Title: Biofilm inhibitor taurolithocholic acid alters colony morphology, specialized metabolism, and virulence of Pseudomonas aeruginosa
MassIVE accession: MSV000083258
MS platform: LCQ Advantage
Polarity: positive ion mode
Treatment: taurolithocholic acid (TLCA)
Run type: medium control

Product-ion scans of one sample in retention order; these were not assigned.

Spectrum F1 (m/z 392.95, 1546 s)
{"ms2": [[149.02, 100], [150.03, 60], [150.85, 7], [166.74, 49], [167.70, 31], [260.46, 25], [261.48, 16], [278.74, 44], [279.72, 87], [280.88, 8]]}

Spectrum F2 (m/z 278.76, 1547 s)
{"ms2": [[149.02, 100], [165.99, 26], [166.73, 59], [180.88, 7], [186.58, 4], [204.87, 3], [250.84, 16], [259.90, 5], [278.89, 8]]}

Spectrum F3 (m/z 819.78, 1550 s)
{"ms2": [[427.27, 30], [474.97, 46], [565.35, 33], [613.19, 32], [635.35, 49], [685.00, 29], [742.89, 85], [755.57, 54], [769.90, 47], [819.41, 100]]}

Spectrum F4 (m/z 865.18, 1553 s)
{"ms2": [[334.59, 18], [352.37, 16], [366.37, 17], [380.20, 10], [474.99, 59], [490.84, 10], [491.63, 10], [492.40, 16], [505.50, 12], [506.34, 100]]}

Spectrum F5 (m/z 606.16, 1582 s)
{"ms2": [[306.80, 14], [369.99, 18], [370.88, 8], [425.88, 67], [482.87, 17], [493.00, 56], [493.69, 35], [549.37, 65], [595.06, 100], [596.12, 27]]}

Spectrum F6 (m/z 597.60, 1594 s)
{"ms2": [[354.17, 86], [355.04, 64], [361.05, 45], [361.81, 80], [386.62, 45], [466.87, 72], [485.06, 74], [498.36, 44], [578.93, 100], [579.96, 53]]}

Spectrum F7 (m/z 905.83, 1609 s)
{"ms2": [[325.34, 27], [354.95, 13], [358.46, 38], [370.62, 9], [372.61, 18], [386.50, 11], [428.25, 22], [428.87, 100], [432.55, 9], [905.52, 8]]}

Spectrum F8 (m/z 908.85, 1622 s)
{"ms2": [[298.57, 29], [354.80, 40], [355.88, 28], [358.60, 51], [359.51, 44], [360.36, 44], [372.66, 31], [428.99, 100], [430.82, 85], [593.15, 26]]}

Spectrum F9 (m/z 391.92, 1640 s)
{"ms2": [[112.70, 3], [148.98, 100], [149.96, 2], [163.00, 4], [166.08, 2], [166.74, 50], [180.67, 7], [259.33, 2], [260.39, 22], [278.72, 73]]}

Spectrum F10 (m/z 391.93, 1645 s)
{"ms2": [[112.69, 4], [148.99, 100], [162.93, 5], [166.74, 45], [180.67, 6], [259.51, 3], [260.46, 23], [278.14, 3], [278.75, 76], [279.84, 3]]}

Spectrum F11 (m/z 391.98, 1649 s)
{"ms2": [[112.68, 3], [149.01, 100], [162.98, 3], [166.75, 50], [180.74, 7], [259.21, 1], [260.40, 14], [278.10, 1], [278.75, 62], [279.67, 2]]}

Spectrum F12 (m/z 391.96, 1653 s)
{"ms2": [[112.57, 3], [148.99, 100], [150.01, 1], [163.03, 4], [165.43, 1], [166.72, 45], [180.73, 6], [260.35, 24], [278.70, 78]]}

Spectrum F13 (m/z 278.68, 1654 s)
{"ms2": [[148.82, 100], [166.42, 76], [167.09, 22], [232.04, 13], [259.90, 5]]}

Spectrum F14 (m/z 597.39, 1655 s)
{"ms2": [[193.91, 33], [297.86, 38], [305.61, 32], [354.94, 44], [417.45, 50], [467.10, 48], [484.07, 48], [498.38, 99], [541.13, 100], [578.97, 83]]}

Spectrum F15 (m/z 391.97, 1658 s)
{"ms2": [[112.64, 3], [148.98, 100], [149.88, 3], [162.95, 1], [166.13, 8], [166.77, 45], [259.80, 8], [260.57, 19], [278.73, 62], [279.71, 3]]}

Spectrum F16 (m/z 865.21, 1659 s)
{"ms2": [[334.67, 33], [352.43, 8], [363.14, 9], [380.35, 8], [474.98, 93], [490.55, 15], [491.72, 19], [492.41, 48], [505.27, 18], [506.25, 100]]}

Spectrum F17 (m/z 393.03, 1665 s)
{"ms2": [[148.95, 100], [149.93, 61], [150.80, 8], [166.84, 56], [167.79, 35], [260.28, 8], [261.38, 21], [278.68, 30], [279.71, 39], [280.73, 10]]}

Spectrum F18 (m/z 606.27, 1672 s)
{"ms2": [[369.59, 26], [370.38, 12], [410.16, 9], [418.32, 13], [425.92, 37], [436.97, 9], [493.26, 81], [549.34, 79], [594.96, 100], [596.06, 31]]}

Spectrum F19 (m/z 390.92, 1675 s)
{"ms2": [[112.50, 3], [149.00, 100], [163.03, 4], [165.94, 2], [166.75, 48], [180.67, 6], [260.43, 16], [277.33, 2], [278.04, 2], [278.71, 60]]}

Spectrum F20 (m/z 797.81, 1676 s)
{"ms2": [[401.04, 21], [457.11, 27], [481.16, 17], [530.92, 100], [653.81, 28], [666.21, 40], [670.51, 14], [683.32, 5], [729.07, 16], [768.11, 17]]}

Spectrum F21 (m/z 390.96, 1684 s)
{"ms2": [[112.73, 2], [148.28, 2], [148.99, 100], [163.02, 2], [166.13, 1], [166.75, 53], [180.81, 5], [260.51, 12], [277.64, 3], [278.72, 68]]}

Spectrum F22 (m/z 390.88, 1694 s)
{"ms2": [[112.52, 3], [148.37, 2], [149.00, 100], [162.98, 3], [166.75, 63], [180.85, 2], [260.40, 16], [277.28, 2], [278.13, 2], [278.75, 67]]}

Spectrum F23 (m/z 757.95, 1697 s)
{"ms2": [[266.50, 41], [280.88, 32], [298.45, 100], [312.39, 14], [340.72, 8], [344.33, 9], [357.74, 39], [428.51, 8], [502.76, 30], [657.39, 9]]}

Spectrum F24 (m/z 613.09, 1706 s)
{"ms2": [[305.91, 26], [352.88, 32], [377.11, 28], [417.41, 24], [462.96, 83], [494.62, 23], [498.84, 85], [575.18, 100], [609.83, 42], [612.86, 23]]}

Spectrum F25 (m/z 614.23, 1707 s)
{"ms2": [[264.96, 34], [320.75, 100], [378.52, 32], [386.26, 26], [387.88, 40], [418.12, 33], [499.84, 27], [568.93, 53], [575.07, 27], [576.12, 29]]}

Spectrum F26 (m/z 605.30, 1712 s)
{"ms2": [[194.46, 23], [369.26, 14], [410.02, 47], [418.57, 27], [425.71, 19], [482.91, 34], [493.07, 24], [549.22, 100], [594.98, 93], [596.09, 16]]}

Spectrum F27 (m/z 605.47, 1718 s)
{"ms2": [[258.07, 10], [306.24, 12], [353.77, 9], [369.51, 16], [418.31, 16], [437.03, 8], [482.91, 15], [493.24, 31], [549.30, 15], [595.04, 100]]}

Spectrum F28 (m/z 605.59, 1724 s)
{"ms2": [[306.48, 18], [354.64, 23], [370.53, 14], [410.04, 26], [481.69, 17], [492.94, 46], [493.59, 27], [549.41, 100], [594.89, 86], [596.03, 14]]}

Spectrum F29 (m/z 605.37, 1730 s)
{"ms2": [[362.75, 63], [425.72, 91], [477.53, 18], [483.06, 46], [493.18, 100], [498.34, 36], [549.37, 64], [560.80, 13], [595.09, 99], [595.75, 26]]}

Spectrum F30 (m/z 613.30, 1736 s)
{"ms2": [[249.46, 29], [257.66, 51], [370.39, 37], [415.76, 28], [436.85, 37], [462.46, 44], [463.12, 37], [493.32, 57], [497.02, 64], [610.05, 100]]}

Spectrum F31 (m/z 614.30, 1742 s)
{"ms2": [[201.62, 41], [209.39, 38], [390.53, 33], [462.94, 61], [464.03, 68], [498.63, 57], [500.06, 36], [569.07, 100], [575.00, 55], [576.17, 33]]}

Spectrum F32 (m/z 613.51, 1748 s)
{"ms2": [[193.38, 31], [368.64, 24], [385.89, 23], [417.98, 80], [419.37, 31], [462.92, 100], [474.62, 21], [498.84, 71], [552.16, 37], [574.82, 76]]}

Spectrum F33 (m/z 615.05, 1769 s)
{"ms2": [[203.67, 18], [363.38, 21], [371.81, 33], [418.86, 25], [456.95, 28], [457.91, 32], [462.95, 31], [499.34, 28], [568.95, 100], [569.94, 19]]}

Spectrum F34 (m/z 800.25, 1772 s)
{"ms2": [[337.24, 68], [538.98, 31], [542.06, 41], [606.09, 5], [782.80, 100]]}

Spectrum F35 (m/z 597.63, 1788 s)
{"ms2": [[242.83, 69], [354.94, 100], [385.92, 28], [439.86, 23], [448.58, 50], [449.81, 23], [466.92, 30], [541.43, 75], [578.99, 100], [594.54, 25]]}

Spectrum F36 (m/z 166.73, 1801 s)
{"ms2": [[104.84, 41], [109.09, 9], [138.91, 14], [147.08, 4], [149.03, 100], [167.04, 8]]}
